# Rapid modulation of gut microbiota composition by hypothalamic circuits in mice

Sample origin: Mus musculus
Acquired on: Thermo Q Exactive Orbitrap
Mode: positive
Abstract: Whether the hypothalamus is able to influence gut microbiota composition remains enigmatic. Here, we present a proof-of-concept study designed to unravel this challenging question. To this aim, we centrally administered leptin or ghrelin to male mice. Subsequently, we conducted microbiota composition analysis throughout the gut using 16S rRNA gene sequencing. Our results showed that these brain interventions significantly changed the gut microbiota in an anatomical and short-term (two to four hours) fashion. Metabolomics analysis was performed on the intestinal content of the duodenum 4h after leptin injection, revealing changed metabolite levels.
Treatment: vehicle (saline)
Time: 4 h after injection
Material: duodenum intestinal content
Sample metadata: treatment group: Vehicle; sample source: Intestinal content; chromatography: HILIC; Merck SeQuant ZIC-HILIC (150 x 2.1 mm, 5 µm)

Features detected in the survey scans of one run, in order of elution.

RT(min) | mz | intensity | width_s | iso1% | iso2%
15.16 | 113.107 | 4.1e4 | 29 | - | -
15.16 | 127.061 | 3.7e4 | 22 | - | -
15.16 | 406.295 | 3.6e4 | 29 | - | -
15.21 | 361.198 | 3.6e5 | 13 | - | -
15.21 | 345.249 | 1.3e5 | 23 | - | -
15.21 | 267.171 | 4.5e4 | 48 | - | -
15.21 | 212.103 | 4.1e4 | 39 | - | -
15.21 | 166.055 | 3.7e4 | 35 | - | -
15.27 | 115.073 | 1.1e5 | 52 | - | -
15.27 | 357.249 | 8.4e4 | 36 | - | -
15.27 | 164.067 | 4.5e4 | 55 | - | -
15.32 | 79.029 | 5.3e5 | 23 | - | -
15.32 | 326.182 | 4.2e5 | 16 | - | -
15.32 | 67.042 | 3.9e5 | 16 | - | -
15.32 | 114.034 | 3.4e5 | 80 | - | -
15.32 | 397.219 | 1.1e5 | 16 | - | -
15.32 | 123.040 | 8.3e4 | 64 | - | -
15.32 | 432.280 | 7.4e4 | 77 | - | -
15.32 | 95.044 | 5.7e4 | 16 | - | -
15.32 | 636.554 | 4.4e4 | 32 | - | -
15.32 | 124.024 | 4.4e4 | 26 | - | -
15.32 | 177.996 | 4.1e4 | 42 | - | -
15.37 | 137.046 | 1.4e6 | 16 | - | -
15.37 | 240.170 | 1.4e6 | 16 | 13 | -
15.37 | 319.140 | 8.2e5 | 13 | 15 | -
15.37 | 192.062 | 3.2e5 | 64 | - | -
15.37 | 188.139 | 1.8e5 | 42 | - | -
15.37 | 94.045 | 1.4e5 | 45 | - | -
15.37 | 359.240 | 1.3e5 | 16 | - | -
15.37 | 194.059 | 6.9e4 | 61 | - | -
15.37 | 184.108 | 6.3e4 | 32 | - | -
15.37 | 238.099 | 5.2e4 | 74 | - | -
15.37 | 206.077 | 3.7e4 | 29 | - | -
15.37 | 142.097 | 3.6e4 | 22 | - | -
15.43 | 114.062 | 8.8e5 | 55 | - | -
15.43 | 165.051 | 6.9e5 | 64 | 11 | 13
15.43 | 152.036 | 3.2e5 | 64 | - | -
15.43 | 110.008 | 1.1e5 | 61 | - | -
15.43 | 114.076 | 1.1e5 | 119 | - | -
15.43 | 375.235 | 1.0e5 | 13 | - | -
15.43 | 398.239 | 6.9e4 | 16 | - | -
15.43 | 123.100 | 5.9e4 | 64 | - | -
15.43 | 200.103 | 5.9e4 | 42 | - | -
15.43 | 119.083 | 4.6e4 | 42 | - | -
15.43 | 146.060 | 4.5e4 | 48 | - | -
15.43 | 214.253 | 3.8e4 | 42 | - | -
15.43 | 95.024 | 3.5e4 | 39 | - | -
15.48 | 114.032 | 1.7e5 | 23 | - | -
15.48 | 377.299 | 1.0e5 | 77 | - | -
15.48 | 117.102 | 6.7e4 | 484 | - | -
15.48 | 152.058 | 4.0e4 | 16 | - | -
15.48 | 85.076 | 3.9e4 | 58 | - | -
15.54 | 317.218 | 8.6e5 | 13 | 14 | -
15.54 | 361.244 | 3.1e5 | 16 | - | -
15.54 | 127.033 | 1.7e5 | 192 | - | -
15.54 | 312.166 | 1.2e5 | 10 | - | -
15.54 | 142.117 | 6.4e4 | 115 | - | -
15.54 | 154.072 | 5.7e4 | 26 | - | -
15.54 | 210.112 | 4.1e4 | 36 | - | -
15.54 | 265.015 | 3.9e4 | 36 | - | -
15.59 | 72.081 | 7.2e5 | 19 | - | -
15.59 | 114.072 | 4.0e5 | 135 | - | -
15.59 | 190.097 | 3.6e5 | 19 | - | -
15.59 | 478.744 | 1.6e5 | 13 | - | -
15.59 | 114.091 | 1.4e5 | 39 | - | -
15.59 | 401.160 | 1.2e5 | 13 | - | -
15.59 | 159.113 | 1.0e5 | 19 | - | -
15.59 | 114.081 | 8.5e4 | 36 | - | -
15.59 | 150.077 | 7.7e4 | 45 | - | -
15.59 | 279.686 | 5.3e4 | 13 | - | -
15.59 | 83.070 | 4.2e4 | 29 | - | -
15.59 | 122.069 | 3.8e4 | 39 | - | -
15.64 | 123.055 | 1.0e6 | 42 | - | -
15.64 | 79.029 | 5.4e5 | 38 | - | -
15.64 | 89.071 | 1.5e5 | 616 | - | -
15.64 | 442.277 | 5.6e4 | 16 | - | -
15.64 | 355.284 | 5.3e4 | 55 | - | -
15.64 | 109.072 | 4.3e4 | 48 | - | -
15.64 | 759.571 | 4.2e4 | 45 | - | -
15.70 | 114.063 | 8.1e5 | 71 | - | -
15.70 | 131.118 | 2.3e5 | 39 | - | -
15.70 | 103.087 | 1.3e5 | 324 | - | -
15.70 | 168.025 | 9.1e4 | 45 | - | -
15.70 | 132.096 | 9.0e4 | 13 | - | -
15.70 | 74.071 | 8.3e4 | 125 | - | -
15.70 | 209.946 | 7.0e4 | 61 | - | -
15.70 | 90.977 | 6.8e4 | 51 | - | -
15.70 | 87.044 | 6.3e4 | 22 | - | -
15.70 | 228.122 | 6.0e4 | 71 | - | -
15.70 | 170.041 | 5.3e4 | 48 | - | -
15.70 | 139.988 | 5.0e4 | 80 | - | -
15.70 | 92.037 | 4.4e4 | 68 | - | -
15.70 | 123.941 | 4.1e4 | 39 | - | -
15.75 | 137.046 | 1.5e6 | 13 | - | -
15.75 | 383.203 | 3.2e5 | 16 | - | -
15.75 | 374.240 | 2.0e5 | 16 | - | -
15.75 | 107.967 | 1.7e5 | 42 | - | -
15.75 | 110.060 | 1.1e5 | 90 | - | -
15.75 | 202.155 | 7.4e4 | 151 | - | -
15.75 | 166.080 | 6.8e4 | 32 | - | -
